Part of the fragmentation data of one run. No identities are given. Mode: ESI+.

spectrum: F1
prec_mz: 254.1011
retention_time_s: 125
msms:
  88.9569: 54
  112.0416: 58
  119.0659: 75
  147.0836: 82
  185.9034: 75
  186.9349: 85
  197.0388: 76
  198.9314: 366
  200.9254: 71
  216.9460: 68
  229.9065: 64
  234.9514: 999
  235.9422: 59
  236.9502: 118

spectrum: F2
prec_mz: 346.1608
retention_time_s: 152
msms:
  84.0885: 160
  107.0525: 123
  150.0624: 98
  168.0801: 92
  184.0770: 319
  185.0827: 342
  186.0932: 329
  187.0969: 162
  246.1116: 245
  284.1248: 441
  285.1363: 999
  286.1393: 178
  299.1389: 95
  346.1590: 135

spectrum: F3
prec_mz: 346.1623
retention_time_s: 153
msms:
  134.1009: 131
  168.0846: 94
  183.0781: 87
  184.0769: 269
  185.0855: 254
  186.0930: 290
  198.0924: 102
  208.1028: 92
  246.1085: 118
  256.1301: 105
  284.1265: 569
  285.1351: 999
  286.1393: 232
  346.1589: 223

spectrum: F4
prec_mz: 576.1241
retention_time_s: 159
msms:
  105.0399: 157
  210.0434: 367
  218.0141: 125
  228.0558: 433
  236.0225: 221
  254.0336: 999
  255.0381: 133
  272.0430: 361
  327.0988: 177
  345.1136: 221
  371.0871: 114
  397.0693: 254
  415.0805: 424
  416.0849: 79

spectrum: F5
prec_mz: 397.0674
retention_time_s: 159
msms:
  105.0387: 213
  119.0516: 84
  120.0831: 105
  154.0890: 103
  161.0607: 100
  174.0267: 248
  187.1068: 103
  188.0757: 80
  192.0343: 443
  198.0494: 105
  210.0422: 885
  228.0551: 999
  253.0890: 80
  254.0336: 439

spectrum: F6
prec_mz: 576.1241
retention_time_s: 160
msms:
  105.0382: 82
  174.0229: 80
  210.0431: 305
  218.0126: 113
  228.0542: 509
  229.0595: 71
  236.0252: 172
  254.0345: 999
  255.0390: 94
  272.0422: 314
  327.1000: 104
  345.1092: 146
  397.0683: 187
  415.0812: 337

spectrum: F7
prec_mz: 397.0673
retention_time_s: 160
msms:
  84.0875: 80
  105.0371: 171
  108.0522: 94
  136.0780: 142
  145.0822: 102
  156.0760: 79
  162.0592: 100
  174.0236: 164
  180.0671: 87
  192.0338: 142
  199.0276: 138
  210.0440: 476
  228.0533: 999
  254.0310: 167

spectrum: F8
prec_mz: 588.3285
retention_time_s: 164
msms:
  129.1046: 176
  147.0783: 999
  198.0863: 283
  199.1825: 671
  201.0882: 159
  213.1280: 131
  218.1116: 499
  227.1750: 387
  258.1388: 132
  329.1789: 270
  353.2122: 195
  414.2595: 124
  424.2635: 142
  475.2537: 165

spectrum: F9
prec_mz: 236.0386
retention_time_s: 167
msms:
  107.0516: 92
  134.0629: 161
  144.0488: 110
  146.0628: 129
  162.0576: 999
  163.0636: 151
  164.0695: 169
  174.0238: 89
  202.0185: 130
  210.0455: 160
  220.0300: 193
  223.0251: 86
  228.0173: 89
  233.9820: 109

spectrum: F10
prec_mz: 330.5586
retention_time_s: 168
msms:
  162.0572: 999
  163.0602: 75
  164.0704: 47
  208.0615: 282
  220.0258: 44
  238.0384: 113
  246.0066: 149
  254.0346: 123
  256.0489: 132
  264.0198: 110
  282.0282: 465
  283.0305: 46
  300.0379: 319
  301.0437: 44

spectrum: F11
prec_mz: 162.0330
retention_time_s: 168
msms:
  89.0430: 380
  104.0492: 44
  105.0661: 36
  106.0692: 84
  107.0572: 59
  116.0528: 999
  117.0589: 168
  122.0616: 39
  133.0566: 110
  134.0624: 363
  144.0473: 677
  145.0523: 84
  146.0584: 51
  154.0413: 54

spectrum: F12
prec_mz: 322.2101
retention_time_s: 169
msms:
  150.1184: 57
  151.1254: 999
  152.1279: 85
  162.0580: 63
  217.1696: 57
  234.1944: 67
  235.1802: 512
  236.1855: 100
  236.2136: 58
  276.2096: 122
  278.2218: 398
  279.2254: 67
  280.1998: 164
  322.2113: 329

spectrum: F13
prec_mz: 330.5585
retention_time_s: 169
msms:
  162.0570: 999
  163.0620: 118
  208.0607: 291
  209.0656: 39
  210.0441: 67
  228.0530: 58
  238.0374: 120
  246.0068: 131
  254.0343: 88
  256.0473: 234
  264.0172: 140
  282.0285: 601
  283.0306: 81
  300.0369: 207

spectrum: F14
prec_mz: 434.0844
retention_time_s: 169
msms:
  162.0568: 582
  163.0596: 56
  190.0514: 126
  208.0612: 539
  209.0630: 73
  230.0424: 999
  246.0059: 49
  264.0159: 45
  282.0266: 334
  283.0307: 61
  300.0361: 90

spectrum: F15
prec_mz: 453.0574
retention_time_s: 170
msms:
  162.0572: 522
  166.0874: 74
  208.0589: 89
  228.0546: 123
  230.0423: 72
  238.0376: 232
  246.0070: 122
  246.0392: 85
  254.0304: 111
  256.0518: 310
  264.0162: 282
  282.0267: 999
  283.0315: 113
  300.0375: 259

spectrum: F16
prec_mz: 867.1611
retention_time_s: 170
msms:
  208.0616: 98
  453.0582: 999
  454.0597: 220
  455.0622: 46
  471.0707: 388
  472.0706: 108
  660.1112: 31

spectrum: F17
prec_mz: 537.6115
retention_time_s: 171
msms:
  162.0574: 519
  190.0521: 345
  208.0608: 999
  209.0643: 209
  282.0271: 81
  330.1438: 57
  333.1073: 48
  440.2608: 103
  441.2631: 50
  453.0590: 546
  454.0662: 191
  457.0729: 47
  471.0669: 268
  472.0728: 115

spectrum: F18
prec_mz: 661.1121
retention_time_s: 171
msms:
  120.0834: 50
  162.0554: 144
  208.0598: 154
  230.0419: 43
  246.0118: 97
  264.0139: 59
  282.0288: 619
  283.0321: 72
  300.0365: 96
  453.0596: 999
  454.0603: 140
  455.0639: 54
  471.0735: 256
  472.0756: 125

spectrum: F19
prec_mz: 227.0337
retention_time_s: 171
msms:
  83.0556: 47
  116.0537: 48
  134.0601: 106
  144.0486: 135
  162.0560: 999
  163.0577: 121
  174.0239: 66
  179.1210: 78
  199.0050: 44
  201.0680: 44
  208.0297: 81
  210.0433: 121
  211.0527: 56
  220.0231: 57

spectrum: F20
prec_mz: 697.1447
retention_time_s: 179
msms:
  161.0955: 100
  162.0585: 229
  184.0378: 999
  184.0815: 82
  195.0778: 71
  200.1458: 69
  229.1544: 86
  314.1797: 102
  338.0834: 127
  343.1584: 74
  360.0673: 376
  370.1951: 79
  493.1299: 77
  695.3868: 71

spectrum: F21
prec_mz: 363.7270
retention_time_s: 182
msms:
  86.1014: 150
  131.1212: 117
  141.1041: 150
  162.0586: 114
  175.1220: 112
  197.1265: 128
  204.1349: 215
  226.1151: 188
  242.1506: 157
  244.1068: 143
  275.1744: 209
  330.1175: 795
  331.1197: 139
  348.1292: 999

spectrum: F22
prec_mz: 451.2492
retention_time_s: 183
msms:
  86.1037: 233
  129.1047: 234
  147.1158: 285
  157.1353: 999
  158.1396: 171
  175.0920: 172
  185.1289: 462
  215.1407: 246
  258.1078: 288
  258.1413: 217
  276.1534: 451
  311.1307: 258
  329.1479: 222
  389.2396: 179

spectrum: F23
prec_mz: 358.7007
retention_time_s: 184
msms:
  84.0839: 228
  120.0861: 213
  129.1067: 197
  147.1174: 394
  181.0997: 152
  213.1249: 151
  216.1259: 151
  217.1349: 613
  218.1329: 184
  226.1528: 204
  244.1668: 999
  245.1274: 349
  355.2002: 320
  356.1979: 160

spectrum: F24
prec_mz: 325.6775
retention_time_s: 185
msms:
  84.0487: 260
  84.0852: 303
  86.1034: 206
  103.0578: 176
  120.0849: 999
  129.1049: 350
  130.0888: 606
  147.1129: 418
  148.1178: 154
  152.1070: 137
  196.1450: 668
  197.1281: 520
  235.1073: 433
  294.1815: 211

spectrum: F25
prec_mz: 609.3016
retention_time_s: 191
msms:
  101.0750: 47
  146.0630: 52
  162.0555: 71
  174.0566: 66
  192.0645: 98
  218.1454: 64
  266.0337: 166
  279.1317: 98
  280.1371: 47
  363.1938: 52
  421.0676: 999
  422.0733: 185
  439.0763: 358
  606.2992: 51

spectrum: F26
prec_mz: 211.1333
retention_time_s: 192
msms:
  91.0587: 109
  97.9958: 89
  120.0856: 146
  128.0540: 996
  129.0507: 353
  132.0490: 204
  144.0866: 84
  146.0639: 999
  147.0560: 86
  164.0199: 93
  184.0058: 295
  186.0400: 88
  202.0193: 357
  204.0195: 118

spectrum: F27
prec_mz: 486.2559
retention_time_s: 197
msms:
  84.0852: 182
  86.1031: 167
  110.0735: 166
  120.0831: 226
  126.0582: 123
  185.0946: 116
  197.1358: 122
  205.1339: 136
  206.1185: 999
  207.1174: 207
  215.1375: 157
  257.1364: 166
  277.1879: 251
  294.2219: 149

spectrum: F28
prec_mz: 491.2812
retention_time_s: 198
msms:
  86.1023: 173
  136.0784: 227
  139.0429: 109
  147.1233: 114
  155.1162: 208
  173.0825: 106
  183.1530: 141
  185.1634: 223
  265.0568: 133
  265.0865: 293
  266.0933: 199
  279.1336: 999
  280.1375: 128
  298.1232: 106

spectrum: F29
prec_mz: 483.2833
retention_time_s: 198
msms:
  185.0928: 31
  213.0911: 32
  251.1267: 225
  252.1263: 45
  253.1411: 999
  254.1434: 144
  296.1257: 45
  314.1345: 43
  442.2722: 38

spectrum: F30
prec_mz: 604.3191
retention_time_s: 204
msms:
  150.0949: 236
  180.1022: 265
  206.1178: 999
  229.1571: 253
  275.1727: 321
  277.1930: 228
  313.1745: 221
  377.1881: 245
  454.2709: 234
  520.2811: 542
  521.2797: 214
  550.2860: 411
  551.2972: 210
  604.3189: 256

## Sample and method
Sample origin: Mus musculus
Acquired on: maXis 4G
Sample: extract: methanol-water (7:3); material: feces; time: time point 2; treatment: glycocholic acid gavage
Title: Bile acids gavage experiment
Accession: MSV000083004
